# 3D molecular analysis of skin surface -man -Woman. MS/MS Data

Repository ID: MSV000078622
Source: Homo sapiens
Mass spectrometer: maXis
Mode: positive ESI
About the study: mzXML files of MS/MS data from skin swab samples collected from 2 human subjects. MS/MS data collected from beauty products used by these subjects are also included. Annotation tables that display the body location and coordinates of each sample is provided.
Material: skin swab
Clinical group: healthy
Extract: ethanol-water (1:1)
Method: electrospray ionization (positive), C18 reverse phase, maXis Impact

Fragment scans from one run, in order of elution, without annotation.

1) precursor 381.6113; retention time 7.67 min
{"mz": 251.1127, "i": 5301}
{"mz": 272.0717, "i": 4579}
{"mz": 289.6807, "i": 5784}
{"mz": 306.2138, "i": 5421}
{"mz": 313.2159, "i": 10000}
{"mz": 325.2046, "i": 5301}
{"mz": 327.1377, "i": 4819}
{"mz": 343.4198, "i": 4942}
{"mz": 346.8051, "i": 4699}
{"mz": 379.7285, "i": 6147}

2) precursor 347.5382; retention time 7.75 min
{"mz": 134.9988, "i": 9056}
{"mz": 179.0388, "i": 6227}
{"mz": 222.8279, "i": 6227}
{"mz": 257.2439, "i": 8685}
{"mz": 289.1564, "i": 6606}
{"mz": 297.3325, "i": 9815}
{"mz": 313.2340, "i": 6227}
{"mz": 327.2870, "i": 6981}
{"mz": 345.1145, "i": 5472}
{"mz": 345.2549, "i": 10000}

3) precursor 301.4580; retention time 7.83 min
{"mz": 109.1010, "i": 4423}
{"mz": 113.0976, "i": 4528}
{"mz": 152.1495, "i": 4737}
{"mz": 160.1362, "i": 5894}
{"mz": 187.1693, "i": 4001}
{"mz": 222.8516, "i": 4737}
{"mz": 239.2329, "i": 4001}
{"mz": 240.2509, "i": 4632}
{"mz": 257.2436, "i": 4632}
{"mz": 258.2494, "i": 10000}

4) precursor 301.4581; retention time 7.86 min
{"mz": 105.0805, "i": 2681}
{"mz": 110.0569, "i": 2371}
{"mz": 137.1384, "i": 2010}
{"mz": 158.9652, "i": 2217}
{"mz": 184.8888, "i": 2732}
{"mz": 241.2310, "i": 2217}
{"mz": 257.2470, "i": 2371}
{"mz": 258.2473, "i": 10000}
{"mz": 259.2483, "i": 3711}
{"mz": 299.1086, "i": 2578}

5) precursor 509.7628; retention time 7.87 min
{"mz": 211.2432, "i": 7162}
{"mz": 214.8905, "i": 7030}
{"mz": 257.2502, "i": 6894}
{"mz": 283.1727, "i": 8789}
{"mz": 294.8096, "i": 6351}
{"mz": 435.2910, "i": 6351}
{"mz": 453.3306, "i": 7030}
{"mz": 489.3634, "i": 7702}
{"mz": 507.3301, "i": 10000}
{"mz": 507.8025, "i": 7434}

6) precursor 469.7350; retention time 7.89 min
{"mz": 181.1667, "i": 7097}
{"mz": 183.1590, "i": 10000}
{"mz": 240.1478, "i": 5968}
{"mz": 307.1725, "i": 9194}
{"mz": 387.2520, "i": 8710}
{"mz": 436.2757, "i": 6774}
{"mz": 450.3580, "i": 8226}
{"mz": 456.8280, "i": 8710}
{"mz": 461.2396, "i": 7419}
{"mz": 467.2321, "i": 7419}

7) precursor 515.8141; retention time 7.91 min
{"mz": 121.1311, "i": 8887}
{"mz": 133.0848, "i": 9073}
{"mz": 134.9998, "i": 8331}
{"mz": 155.0986, "i": 8516}
{"mz": 305.1463, "i": 8887}
{"mz": 315.0005, "i": 9258}
{"mz": 325.1799, "i": 8516}
{"mz": 379.9034, "i": 8887}
{"mz": 388.8547, "i": 9258}
{"mz": 512.9667, "i": 10000}

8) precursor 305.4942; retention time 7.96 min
{"mz": 131.0957, "i": 6770}
{"mz": 243.1383, "i": 6156}
{"mz": 251.7471, "i": 1692}
{"mz": 265.2116, "i": 5385}
{"mz": 303.1090, "i": 8312}
{"mz": 303.1445, "i": 10000}

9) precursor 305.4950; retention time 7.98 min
{"mz": 191.9284, "i": 7166}
{"mz": 213.0340, "i": 8301}
{"mz": 232.0413, "i": 7545}
{"mz": 247.2534, "i": 10000}
{"mz": 275.1522, "i": 7166}
{"mz": 285.2657, "i": 4525}
{"mz": 303.1445, "i": 1886}

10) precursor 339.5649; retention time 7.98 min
{"mz": 121.1049, "i": 8331}
{"mz": 135.0104, "i": 10000}
{"mz": 138.0252, "i": 7036}
{"mz": 174.1559, "i": 8151}
{"mz": 242.7414, "i": 9259}
{"mz": 301.2147, "i": 7590}
{"mz": 327.1813, "i": 8705}
{"mz": 331.3617, "i": 7223}
{"mz": 337.1192, "i": 8331}
{"mz": 337.3165, "i": 8705}

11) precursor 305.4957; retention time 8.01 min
{"mz": 205.1605, "i": 7805}
{"mz": 235.0114, "i": 10000}

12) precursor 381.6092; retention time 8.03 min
{"mz": 214.2056, "i": 7454}
{"mz": 267.2368, "i": 7092}
{"mz": 284.9731, "i": 7638}
{"mz": 287.7606, "i": 6727}
{"mz": 315.0073, "i": 7454}
{"mz": 315.2211, "i": 7815}
{"mz": 317.2357, "i": 7092}
{"mz": 343.2355, "i": 6908}
{"mz": 369.3831, "i": 10000}
{"mz": 370.1329, "i": 8731}
